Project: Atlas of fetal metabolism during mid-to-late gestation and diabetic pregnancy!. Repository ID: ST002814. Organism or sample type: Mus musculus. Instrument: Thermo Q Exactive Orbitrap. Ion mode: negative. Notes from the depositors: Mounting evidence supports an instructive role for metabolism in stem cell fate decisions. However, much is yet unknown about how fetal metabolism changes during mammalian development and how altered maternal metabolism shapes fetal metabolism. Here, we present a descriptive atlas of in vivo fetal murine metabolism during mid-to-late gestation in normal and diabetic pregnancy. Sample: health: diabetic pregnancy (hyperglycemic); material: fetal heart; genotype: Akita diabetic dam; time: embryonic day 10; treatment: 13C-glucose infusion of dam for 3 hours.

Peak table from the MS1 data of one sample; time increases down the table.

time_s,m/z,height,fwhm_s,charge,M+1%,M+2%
172,112.0387,9.7e4,44,-,-,-
172,75.0437,8.2e4,31,-,-,-
175,119.0702,4.8e5,38,-,-,-
175,445.0768,1.1e5,28,-,-,-
175,185.1535,6.7e4,18,-,-,-
175,282.2512,5.8e4,22,-,-,-
175,83.0488,3.8e4,16,-,-,-
178,151.0152,1.9e5,47,-,-,-
178,283.0818,5.3e4,9,-,-,-
178,265.1073,4.8e4,22,-,-,-
178,269.0788,4.6e4,41,-,-,-
178,94.0284,4.0e4,41,-,-,-
181,227.0662,2.3e5,38,1,22,20
181,98.0233,1.9e5,66,-,-,-
181,213.0110,1.7e5,66,-,-,-
181,116.9268,1.5e5,18,-,-,-
181,114.0671,1.4e5,31,-,-,-
181,315.1340,1.1e5,47,-,-,-
181,133.0507,9.9e4,22,-,-,-
181,120.9954,8.3e4,13,-,-,-
181,353.1013,6.5e4,31,-,-,-
181,381.2019,4.9e4,119,-,-,-
181,230.1470,4.5e4,25,-,-,-
181,195.0410,3.8e4,54,-,-,-
181,285.2700,3.6e4,32,-,-,-
184,136.0387,1.0e5,28,-,-,-
184,119.9750,6.4e4,22,-,-,-
184,244.9637,6.4e4,223,-,-,-
184,197.9621,5.8e4,25,-,-,-
184,462.1901,5.5e4,63,-,-,-
187,154.0131,3.0e5,38,-,-,-
187,436.1130,2.0e5,57,-,-,-
187,207.0650,2.0e5,38,-,-,-
187,185.0079,1.4e5,25,-,-,-
187,136.9900,1.1e5,32,-,-,-
187,446.1765,9.3e4,28,-,-,-
187,231.0044,8.9e4,22,-,-,-
187,438.1098,8.4e4,44,-,-,-
187,204.0653,7.6e4,35,-,-,-
187,218.0691,4.3e4,54,-,-,-
187,200.0917,4.3e4,47,-,-,-
187,215.0665,4.2e4,47,-,-,-
187,141.0178,4.2e4,29,-,-,-
187,428.0903,3.6e4,32,-,-,-
187,299.0955,3.0e4,25,-,-,-
190,259.0135,1.4e5,72,-,-,-
190,429.1897,1.0e5,66,-,-,-
190,182.9352,9.7e4,50,-,-,-
190,218.0060,7.5e4,44,-,-,-
190,179.0338,7.0e4,57,-,-,-
190,218.0659,5.6e4,51,-,-,-
190,137.9391,3.7e4,223,-,-,-
190,108.0439,3.7e4,29,-,-,-
190,267.1446,3.5e4,35,-,-,-
190,322.0764,2.4e4,44,-,-,-
193,139.0135,2.6e5,32,-,-,-
193,142.9971,1.7e5,16,-,-,-
193,255.0866,1.3e5,47,-,-,-
193,114.0545,1.2e5,69,-,-,-
193,220.1065,5.9e4,54,-,-,-
193,160.0139,3.3e4,26,-,-,-
193,239.0157,3.2e4,35,-,-,-
193,350.2538,2.3e4,20,-,-,-
193,167.1065,2.2e4,13,-,-,-
197,177.0755,1.9e5,97,-,-,-
197,266.0888,1.2e5,47,-,-,-
197,163.0262,6.2e4,44,-,-,-
197,211.0964,4.5e4,35,-,-,-
197,149.0429,3.3e4,19,-,-,-
200,90.0174,2.3e5,47,-,-,-
200,240.0844,1.8e5,63,1,11,-
200,198.0760,9.6e4,72,-,-,-
200,180.0289,8.8e4,47,-,-,-
200,165.0290,8.7e4,57,-,-,-
200,154.0859,7.5e4,220,-,-,-
200,200.0012,7.3e4,41,-,-,-
200,128.0088,6.5e4,23,-,-,-
200,262.0664,3.8e4,47,-,-,-
200,218.1119,3.5e4,41,-,-,-
200,182.9479,2.8e4,60,-,-,-
200,459.1941,2.5e4,35,-,-,-
200,155.0336,2.4e4,41,-,-,-
200,254.0793,2.3e4,38,-,-,-
200,272.0182,2.2e4,26,-,-,-
203,198.0032,3.5e5,16,-,-,-
203,132.0109,1.4e5,51,-,-,-
203,212.0012,8.1e4,23,-,-,-
203,128.0704,5.4e4,57,-,-,-
203,182.9958,3.7e4,144,-,-,-
203,182.0447,3.6e4,47,-,-,-
203,485.1984,3.1e4,32,-,-,-
203,189.0328,2.5e4,38,-,-,-
203,205.0355,2.5e4,41,-,-,-
203,166.0602,2.2e4,26,-,-,-
203,107.0488,2.1e4,51,-,-,-
203,309.0947,1.9e4,20,-,-,-
206,182.0083,2.3e5,16,-,-,-
206,120.9934,2.1e5,29,-,-,-
206,169.0129,1.1e5,45,-,-,-
206,133.0509,7.0e4,32,-,-,-
